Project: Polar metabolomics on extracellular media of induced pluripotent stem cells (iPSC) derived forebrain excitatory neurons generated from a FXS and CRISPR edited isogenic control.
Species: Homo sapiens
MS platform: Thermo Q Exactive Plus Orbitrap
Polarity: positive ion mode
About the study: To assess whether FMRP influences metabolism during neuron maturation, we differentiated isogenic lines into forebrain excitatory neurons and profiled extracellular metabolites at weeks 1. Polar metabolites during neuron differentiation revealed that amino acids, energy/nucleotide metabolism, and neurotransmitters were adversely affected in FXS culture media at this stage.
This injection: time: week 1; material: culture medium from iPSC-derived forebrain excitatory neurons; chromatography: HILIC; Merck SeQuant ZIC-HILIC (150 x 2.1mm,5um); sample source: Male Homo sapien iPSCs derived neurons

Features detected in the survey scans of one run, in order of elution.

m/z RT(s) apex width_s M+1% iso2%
104.117 612 8.7e4 12 - -
265.125 612 6.8e4 17 - -
143.118 612 6.3e4 25 - -
353.129 612 5.5e4 14 - -
287.121 612 4.7e4 9 - -
220.925 612 4.0e4 32 - -
273.144 612 3.9e4 10 - -
265.097 613 9.6e4 26 - -
205.118 613 4.4e4 9 - -
178.035 613 4.2e4 36 - -
121.076 613 4.1e4 71 - -
199.015 613 3.7e4 58 - -
174.149 613 3.6e4 58 - -
146.044 615 9.5e4 33 - -
123.069 615 6.8e4 23 - -
449.077 615 5.6e4 13 - -
476.199 615 4.3e4 14 - -
113.030 615 3.9e4 13 - -
236.073 616 3.9e4 15 - -
81.045 618 3.3e5 45 - -
163.098 618 1.2e5 32 - -
156.083 618 5.9e4 15 - -
155.093 618 5.0e4 26 - -
123.092 618 4.6e4 22 - -
137.107 618 3.9e4 83 - -
132.056 618 3.2e4 66 - -
274.057 618 3.2e4 36 - -
427.095 619 1.8e5 13 - -
124.041 619 1.6e5 44 - -
188.130 619 4.1e4 77 - -
195.113 619 3.5e4 28 - -
131.082 619 3.3e4 117 - -
165.102 619 3.2e4 10 - -
167.082 619 2.2e4 22 - -
102.067 619 2.2e4 9 - -
266.109 621 1.7e5 29 - -
156.070 621 4.3e4 7 - -
165.070 621 3.0e4 9 - -
104.071 622 3.4e5 6 - -
139.098 622 2.0e5 32 - -
150.077 622 3.8e4 167 - -
115.123 624 1.6e5 107 - -
173.129 624 3.3e4 92 - -
159.100 624 2.9e4 31 - -
291.640 625 5.7e4 15 - -
135.081 625 4.0e4 140 - -
142.052 625 3.7e4 54 - -
143.011 625 2.6e4 19 - -
203.184 625 2.5e4 12 - -
179.118 625 2.3e4 22 - -
146.118 625 2.2e4 6 - -
172.146 625 2.1e4 19 - -
464.129 626 6.3e4 16 31 -
442.147 628 2.7e5 13 21 -
295.094 628 1.1e5 13 - -
139.087 628 4.3e4 156 - -
275.091 628 3.2e4 25 - -
209.128 628 2.5e4 17 - -
130.032 628 2.2e4 10 - -
111.058 628 2.2e4 32 - -
150.103 628 2.2e4 16 - -
118.082 629 8.7e4 22 - -
237.196 629 3.9e4 96 - -
116.002 629 3.2e4 29 - -
160.116 629 3.0e4 13 - -
122.007 631 1.2e5 57 - -
142.948 631 1.0e5 51 - -
144.927 631 7.4e4 57 - -
120.056 631 4.8e4 70 - -
170.081 631 4.0e4 124 - -
280.162 631 3.6e4 32 - -
165.102 631 3.4e4 193 - -
202.108 631 3.3e4 41 - -
168.946 631 3.1e4 17 - -
170.129 631 2.6e4 54 - -
232.169 631 2.5e4 19 - -
96.056 631 2.2e4 12 - -
168.113 631 2.2e4 18 - -
199.185 631 2.1e4 12 - -
164.930 632 8.6e4 44 - -
136.950 632 8.2e4 55 - -
217.950 632 6.8e4 38 - -
155.982 632 6.6e4 28 - -
175.144 632 3.9e4 20 - -
201.984 632 3.8e4 13 - -
279.101 632 3.4e4 28 - -
268.893 632 3.1e4 16 - -
174.076 632 3.1e4 28 - -
182.081 632 2.5e4 34 - -
164.107 632 2.4e4 54 - -
290.034 632 2.3e4 13 - -
429.279 632 2.1e4 17 - -
83.061 634 3.3e5 66 - -
120.972 634 8.7e4 55 - -
74.103 634 2.8e4 15 - -
257.930 634 2.0e4 10 - -
70.066 635 2.0e5 10 - -
323.145 635 1.0e5 20 - -
118.082 635 8.5e4 35 - -
220.040 635 3.2e4 35 - -
135.077 635 2.9e4 32 - -
227.102 635 2.8e4 10 - -
274.910 635 2.3e4 13 - -
241.180 635 2.2e4 17 - -
261.946 635 2.1e4 13 - -
134.118 637 9.0e4 22 - -
162.929 637 7.4e4 55 - -
149.082 637 4.9e4 36 - -
345.127 637 3.5e4 16 - -
186.912 637 2.7e4 32 - -
146.060 637 2.4e4 17 - -
188.107 637 2.3e4 9 - -
112.040 637 2.1e4 13 - -
223.954 638 4.8e4 42 - -
156.084 638 4.0e4 35 - -
235.080 638 3.3e4 20 - -
326.280 638 2.6e4 10 - -
154.948 638 2.4e4 13 - -
120.093 638 1.8e4 12 - -
203.150 640 3.8e5 18 9 -
219.989 640 3.1e4 20 - -
128.144 640 2.5e4 15 - -
216.066 640 2.5e4 10 - -
291.068 640 2.1e4 10 - -
200.165 640 1.8e4 12 - -
239.932 641 3.5e4 32 - -
232.040 641 3.5e4 16 - -
365.105 641 3.5e4 7 - -
167.093 641 3.5e4 51 - -
238.898 641 2.5e4 13 - -
105.070 641 2.4e4 19 - -
203.007 642 1.0e5 39 - -
220.920 642 4.7e4 52 - -
203.956 642 3.7e4 45 - -
322.951 642 3.1e4 10 - -
257.149 642 2.0e4 9 - -
150.103 642 2.0e4 19 - -
201.973 644 6.6e4 44 - -
213.123 644 2.7e4 22 - -
183.029 644 2.3e4 16 - -
119.093 644 1.9e4 18 - -
278.987 645 7.7e4 29 - -
218.984 645 7.5e4 55 - -
101.116 645 3.5e4 39 - -
341.983 645 3.2e4 10 - -
187.181 645 2.4e4 28 - -
95.062 645 1.8e4 16 - -
257.006 647 9.3e4 31 - -
300.969 647 7.5e4 16 - -
166.098 647 3.4e4 156 - -
283.165 647 2.6e4 25 - -
74.103 647 2.3e4 20 - -
84.056 647 2.1e4 35 - -
222.911 648 3.7e4 6 - -
320.001 648 2.9e4 10 - -
197.128 648 2.7e4 25 - -
105.074 648 2.1e4 34 - -
123.081 648 2.0e4 10 - -
240.956 650 8.4e4 9 - -
223.945 650 5.5e4 10 - -
239.923 650 4.2e4 7 - -
209.128 650 3.4e4 28 - -
189.123 650 3.0e4 61 - -
158.137 650 2.5e4 12 - -
85.051 650 2.4e4 12 - -
118.094 650 2.1e4 20 - -
212.165 650 2.0e4 20 - -
198.124 650 1.7e4 10 - -
96.081 651 2.3e5 131 - -
224.979 651 1.4e5 10 - -
159.100 651 2.6e4 7 - -
199.185 651 2.1e4 13 - -
235.180 651 2.1e4 16 - -
196.133 651 1.9e4 18 - -
118.083 653 8.0e4 29 - -
212.087 653 4.9e4 13 - -
299.930 653 3.5e4 19 - -
303.902 653 3.5e4 6 - -
160.116 653 2.7e4 23 - -
187.108 653 2.4e4 67 - -
71.069 653 2.2e4 22 - -
236.948 653 1.7e4 7 - -
236.985 654 4.5e4 25 - -
233.124 654 4.1e4 22 - -
98.985 654 2.3e4 18 - -
170.065 654 2.1e4 12 - -
236.128 654 2.0e4 15 - -
371.864 656 3.5e4 15 - -
376.820 656 3.1e4 16 - -
280.162 656 3.0e4 34 - -
480.792 656 2.5e4 13 - -
190.098 656 2.3e4 6 - -
104.071 657 3.5e5 6 - -
138.055 657 5.0e4 71 - -
285.964 657 4.8e4 16 - -
475.836 657 4.3e4 12 - -
214.082 657 3.4e4 12 - -
486.858 657 3.2e4 10 - -
227.102 657 3.0e4 58 - -
169.072 657 3.0e4 19 - -
